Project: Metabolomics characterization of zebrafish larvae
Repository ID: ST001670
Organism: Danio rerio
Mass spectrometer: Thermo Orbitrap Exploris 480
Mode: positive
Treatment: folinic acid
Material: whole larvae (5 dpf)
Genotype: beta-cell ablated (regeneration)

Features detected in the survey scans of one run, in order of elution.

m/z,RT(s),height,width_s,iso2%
346.090,433,1.1e5,6,-
401.061,433,9.0e4,3,-
679.345,434,6.4e5,5,-
311.124,434,5.5e5,5,-
378.205,434,3.3e5,4,-
678.342,434,3.3e5,3,-
213.123,434,3.2e5,5,-
305.098,434,3.0e5,4,-
703.169,434,2.2e5,4,-
546.277,434,1.7e5,4,-
377.202,434,9.7e4,3,-
377.142,434,9.4e4,6,-
287.138,434,8.8e4,3,-
318.123,434,7.3e4,3,-
288.142,434,6.1e5,4,-
310.113,434,4.0e5,4,-
390.187,434,3.7e5,3,-
274.176,434,3.6e5,4,-
556.260,434,2.8e5,5,-
461.224,434,2.6e5,4,-
587.267,434,2.1e5,5,-
473.224,434,2.0e5,5,-
372.152,434,2.0e5,3,-
292.125,434,1.7e5,3,-
677.338,434,1.3e5,4,-
548.816,434,1.2e5,4,-
292.103,434,1.1e5,3,-
429.234,434,1.0e5,5,-
590.185,434,8.4e4,4,-
362.193,435,4.6e5,3,-
121.081,435,4.5e5,5,-
358.197,435,4.0e5,5,-
304.137,435,3.5e5,4,-
551.245,435,3.1e5,4,-
138.055,435,2.7e5,5,-
190.107,435,2.5e5,4,-
75.076,435,2.4e5,6,-
187.108,435,2.2e5,4,-
627.135,435,2.0e5,3,-
630.072,435,1.6e5,3,-
725.168,435,1.6e5,3,-
361.082,435,1.6e5,4,-
274.092,435,1.6e5,5,-
550.242,435,1.6e5,3,-
195.100,435,1.6e5,4,-
723.152,435,1.4e5,3,-
842.426,435,1.3e5,4,-
375.115,435,1.3e5,3,-
604.282,435,1.2e5,4,-
376.172,435,1.2e5,5,-
210.062,435,9.8e4,4,-
215.103,435,9.5e4,3,-
462.221,435,8.5e4,5,-
590.267,435,8.2e4,3,-
419.200,435,7.5e4,3,-
173.021,436,7.3e5,3,-
628.137,436,7.1e5,3,-
186.076,436,6.7e5,4,-
176.031,436,4.0e5,3,-
625.116,436,4.0e5,3,-
414.127,436,3.9e5,4,-
453.235,436,3.3e5,4,-
394.140,436,3.2e5,3,-
213.111,436,2.8e5,5,-
336.135,436,2.7e5,4,-
383.122,436,2.7e5,4,-
184.027,436,2.7e5,3,-
393.137,436,2.6e5,3,-
532.262,436,2.4e5,3,-
343.198,436,2.2e5,5,-
398.141,436,2.0e5,3,-
415.058,436,1.4e5,4,-
391.182,436,1.3e5,4,-
334.161,436,1.1e5,7,-
170.092,436,1.1e5,3,-
302.171,436,1.1e5,5,-
290.124,436,1.1e5,9,-
146.075,436,1.1e5,4,-
499.282,436,9.7e4,5,-
346.111,436,9.5e4,4,-
365.093,436,8.7e4,3,-
273.102,436,8.7e4,8,-
168.066,436,8.5e4,3,-
120.078,436,8.2e4,5,-
144.066,436,7.6e4,3,-
379.181,436,5.4e5,5,-
615.155,436,5.1e5,4,-
98.984,436,4.5e5,4,-
174.015,436,4.4e5,3,-
324.059,436,4.3e5,4,-
265.085,436,4.1e5,4,-
276.144,436,3.6e5,5,-
130.086,436,2.6e5,6,-
227.103,436,2.2e5,4,-
176.114,436,2.0e5,3,-
245.113,436,1.9e5,5,-
284.080,436,1.8e5,4,-
297.108,436,1.7e5,3,-
432.084,436,1.6e5,7,-
174.149,436,1.5e5,6,-
191.042,436,1.3e5,3,-
213.160,436,1.2e5,6,-
260.087,436,1.0e5,4,-
452.232,436,9.6e4,3,-
548.257,436,8.1e4,3,-
226.163,436,7.7e4,3,-
568.138,436,7.6e4,3,-
411.260,436,7.5e4,5,-
375.188,437,4.4e5,4,-
414.235,437,2.6e5,5,-
335.064,437,2.1e5,3,-
262.086,437,2.0e5,5,-
204.098,437,2.0e5,3,-
134.118,437,1.2e5,5,-
146.027,437,1.1e5,5,-
191.103,437,1.0e5,3,-
325.043,437,9.2e4,4,-
471.149,437,8.1e4,3,-
343.098,438,4.9e5,4,-
363.076,438,4.3e5,5,-
227.167,438,3.9e5,5,-
318.105,438,3.1e5,4,-
689.299,438,3.0e5,6,-
303.159,438,2.9e5,2,-
327.106,438,2.4e5,4,-
176.092,438,2.4e5,5,-
269.161,438,2.1e5,5,-
432.209,438,2.1e5,5,-
272.160,438,2.0e5,6,-
248.113,438,1.7e5,8,-
398.203,438,1.6e5,3,-
217.118,438,1.6e5,14,-
231.097,438,1.3e5,4,-
213.054,438,1.2e5,5,-
361.172,438,1.2e5,6,-
378.178,438,1.2e5,3,-
218.139,438,9.7e4,3,-
385.051,438,8.9e4,3,-
342.094,438,8.6e4,3,-
294.155,438,8.4e4,5,-
246.145,438,6.6e5,5,-
322.108,438,2.5e5,5,-
641.225,438,2.4e5,3,-
359.072,438,2.3e5,4,-
349.054,438,2.0e5,3,-
212.114,438,2.0e5,5,-
168.036,438,1.9e5,4,-
547.104,438,1.8e5,4,-
174.124,438,1.7e5,4,-
79.024,438,1.4e5,3,-
427.061,438,1.3e5,4,-
427.191,438,1.2e5,4,-
269.117,438,1.2e5,3,-
483.121,438,1.2e5,3,-
80.280,438,1.1e5,3,-
146.051,438,1.1e5,3,-
330.073,438,1.0e5,3,-
362.072,438,8.1e4,3,-
519.127,439,5.1e5,4,-
243.080,439,3.6e5,5,-
303.092,439,1.4e5,4,-
530.146,439,1.3e5,3,-
90.055,439,1.3e5,5,-
362.223,439,7.8e4,9,-
675.284,440,7.2e5,5,-
531.149,440,7.0e5,4,-
326.208,440,5.7e5,11,-
186.059,440,5.1e5,5,-
743.188,440,4.9e5,3,-
216.014,440,4.7e5,5,-
175.071,440,3.0e5,6,-
458.165,440,2.1e5,4,-
309.129,440,1.7e5,3,-
268.104,440,1.7e5,11,-
177.087,440,1.6e5,7,-
135.060,440,6.7e5,5,-
234.025,440,6.1e5,5,-
195.017,440,6.1e5,7,-
194.033,440,6.0e5,6,-
245.161,440,5.2e5,4,-
249.999,440,4.6e5,5,-
323.080,440,4.5e5,7,-
445.061,440,4.2e5,3,-
194.118,440,3.8e5,7,-
475.144,440,3.6e5,3,-
469.130,440,3.4e5,3,-
584.089,440,3.1e5,7,-
845.149,440,3.0e5,3,-
601.134,440,2.5e5,7,-
88.052,440,2.2e5,5,-
162.112,440,2.2e5,3,-
106.062,440,2.2e5,5,-
576.146,440,2.2e5,5,-
570.132,440,2.1e5,3,-
128.904,440,1.8e5,9,-
405.068,440,1.7e5,3,-
778.099,440,1.7e5,5,-
364.107,440,1.5e5,3,-
276.071,440,1.4e5,6,-
231.989,440,1.3e5,6,-
326.109,440,1.2e5,5,-
623.256,440,1.1e5,5,-
223.054,440,1.1e5,5,-
131.034,440,1.1e5,5,-
414.140,440,1.0e5,5,-
247.166,440,1.0e5,10,-
149.058,441,5.1e5,5,-
198.097,441,2.2e5,8,-
262.129,441,2.1e5,5,-
123.980,441,1.6e5,6,-
204.117,441,9.5e4,7,-
202.073,441,9.5e4,8,-
155.154,441,8.6e4,13,-
725.219,442,3.1e5,4,-
82.053,442,2.9e5,8,-
624.258,442,2.1e5,5,-
246.054,442,1.3e5,5,-
513.179,443,7.4e5,4,-
639.073,443,4.1e5,7,-
818.329,443,3.9e5,3,-
731.180,443,3.8e5,5,-
442.053,443,2.8e5,7,-
455.225,443,2.4e5,7,-
817.325,443,2.4e5,3,-
373.171,443,2.1e5,7,-
412.113,443,1.8e5,5,-
537.168,443,1.7e5,4,-
341.103,443,1.6e5,5,-
75.787,443,1.5e5,3,-
512.176,443,1.2e5,5,-
182.109,444,6.8e5,5,-
342.105,444,6.5e5,5,-
76.038,444,6.5e5,5,-
135.088,444,6.0e5,5,-
605.286,444,5.7e5,3,-
105.035,444,4.0e5,5,-
705.260,444,4.0e5,4,-
300.136,444,3.6e5,5,-
105.037,444,3.0e5,5,-
135.085,444,2.9e5,4,-
285.136,444,2.8e5,4,-
325.129,444,2.8e5,5,-
267.125,444,2.5e5,3,-
76.037,444,2.5e5,4,-
239.117,444,2.0e5,3,-
804.326,444,1.4e5,3,-
84.081,444,1.4e5,9,-
239.130,444,1.2e5,3,-
377.177,444,1.2e5,9,-
75.786,444,9.2e4,3,-
346.160,444,2.9e5,3,-
238.038,444,1.5e5,7,-
139.055,445,7.0e5,3,-
244.137,445,5.8e5,4,-
398.204,445,5.6e5,3,-
324.059,445,5.0e5,3,-
433.060,445,4.8e5,3,-
88.039,445,4.0e5,4,-
406.161,445,4.0e5,5,-
417.161,445,3.7e5,3,-
144.065,445,3.4e5,4,-
353.106,445,3.1e5,3,-
247.094,445,3.1e5,9,-
486.126,445,2.7e5,3,-
360.140,445,2.6e5,3,-
228.115,445,2.5e5,5,-
491.199,445,2.3e5,3,-
474.104,445,2.3e5,3,-
363.199,445,2.2e5,5,-
422.037,445,2.1e5,5,-
603.371,445,2.1e5,3,-
477.183,445,2.0e5,3,-
252.054,445,2.0e5,3,-
564.215,445,2.0e5,3,-
545.148,445,2.0e5,3,-
320.145,445,1.9e5,3,-
376.172,445,1.8e5,3,-
480.109,445,1.8e5,3,-
415.030,445,1.7e5,3,-
499.080,445,1.6e5,3,-
288.141,445,1.5e5,3,-
310.114,445,1.4e5,3,-
116.034,445,1.4e5,3,-
332.184,445,1.4e5,4,-
562.199,445,1.4e5,3,-
74.024,445,1.3e5,3,-
201.087,445,1.3e5,4,-
78.067,445,1.2e5,6,-
224.059,445,1.1e5,4,-
219.116,446,7.3e5,6,-
255.134,446,7.1e5,3,-
289.157,446,6.0e5,3,-
416.048,446,5.2e5,4,-
771.130,446,5.1e5,3,-
248.088,446,4.8e5,5,-
219.005,446,4.7e5,3,-
184.044,446,4.2e5,3,-
379.084,446,4.2e5,3,-
268.069,446,4.2e5,3,-
249.047,446,4.0e5,5,-
414.885,446,3.8e5,5,-
275.160,446,3.6e5,5,-
191.093,446,3.6e5,3,-
249.072,446,3.4e5,3,-
444.032,446,3.4e5,6,-
350.120,446,3.1e5,3,-
247.057,446,3.0e5,3,-
744.083,446,2.8e5,3,-
279.065,446,2.7e5,4,-
143.081,446,2.7e5,5,-
335.077,446,2.7e5,3,-
512.051,446,2.6e5,5,-
689.157,446,2.5e5,3,-
336.127,446,2.5e5,3,-
273.037,446,2.4e5,5,-
245.077,446,2.4e5,3,-
171.096,446,2.3e5,3,-
153.085,446,2.2e5,2,-
76.908,446,2.2e5,3,-
227.103,446,2.2e5,3,-
360.207,446,2.0e5,3,-
338.076,446,1.9e5,3,-
364.066,446,1.9e5,3,-
306.076,446,1.8e5,3,-
348.082,446,1.8e5,3,-
204.087,446,1.7e5,6,-
402.111,446,1.7e5,3,-
286.099,446,1.6e5,3,-
770.126,446,1.6e5,3,-
109.028,446,1.6e5,3,-
187.071,446,1.6e5,3,-
258.109,446,1.5e5,2,-
394.074,446,1.5e5,3,-
198.027,446,1.4e5,3,-
523.741,446,1.4e5,3,-
378.151,446,1.4e5,8,-
248.124,446,1.3e5,3,-
146.980,446,1.3e5,12,-
306.129,446,1.3e5,3,-
340.081,446,1.1e5,3,-
280.964,446,1.1e5,3,-
404.025,446,1.0e5,3,-
174.015,446,9.6e4,5,-
217.082,446,9.1e4,3,-
322.124,446,9.0e4,5,-
152.057,446,7.7e4,16,-
344.147,446,7.4e4,3,-
320.157,447,6.0e5,4,-
161.038,447,3.5e5,5,-
186.016,447,3.0e5,5,-
495.025,447,2.7e5,5,-
144.982,447,2.5e5,6,-
720.316,447,2.3e5,3,-
425.177,447,2.2e5,8,-
507.027,447,2.0e5,5,-
73.791,447,1.8e5,3,-
329.013,447,1.8e5,5,-
811.146,447,1.4e5,3,-
606.085,447,1.2e5,3,-
292.114,447,1.2e5,5,-
430.862,447,1.2e5,3,-
174.112,447,1.1e5,5,-
303.048,447,1.1e5,3,-
384.188,447,9.6e4,3,-
317.165,447,9.0e4,5,-
346.586,447,8.9e4,4,-
262.104,447,4.7e5,5,-
131.069,447,4.3e5,7,-
357.934,447,3.0e5,5,-
123.055,447,2.4e5,8,-
98.984,447,2.3e5,5,-
241.118,447,1.8e5,3,-
163.071,447,8.7e4,3,-
129.066,447,8.1e4,3,-
158.129,448,3.1e5,9,-
231.098,448,2.6e5,5,-
146.064,448,1.9e5,10,-
489.115,448,1.9e5,3,-
126.022,448,1.5e5,5,-
259.957,448,1.4e5,5,-
275.935,448,1.3e5,5,-
112.023,448,1.2e5,3,-
92.016,448,9.6e4,4,-
244.093,448,9.2e4,3,-
278.064,449,6.4e5,5,-
231.036,449,4.7e5,5,-
287.064,449,4.7e5,6,-
221.037,449,4.5e5,6,-
193.082,449,4.2e5,4,-
203.007,449,4.0e5,6,-
222.001,449,3.4e5,6,-
284.084,449,3.2e5,5,-
189.123,449,3.2e5,5,-
207.005,449,3.2e5,5,-
316.150,449,2.9e5,5,-
246.108,449,2.6e5,3,-
267.057,449,2.5e5,5,-
725.926,449,2.4e5,6,20
300.984,449,2.3e5,6,-
127.039,449,2.1e5,4,-
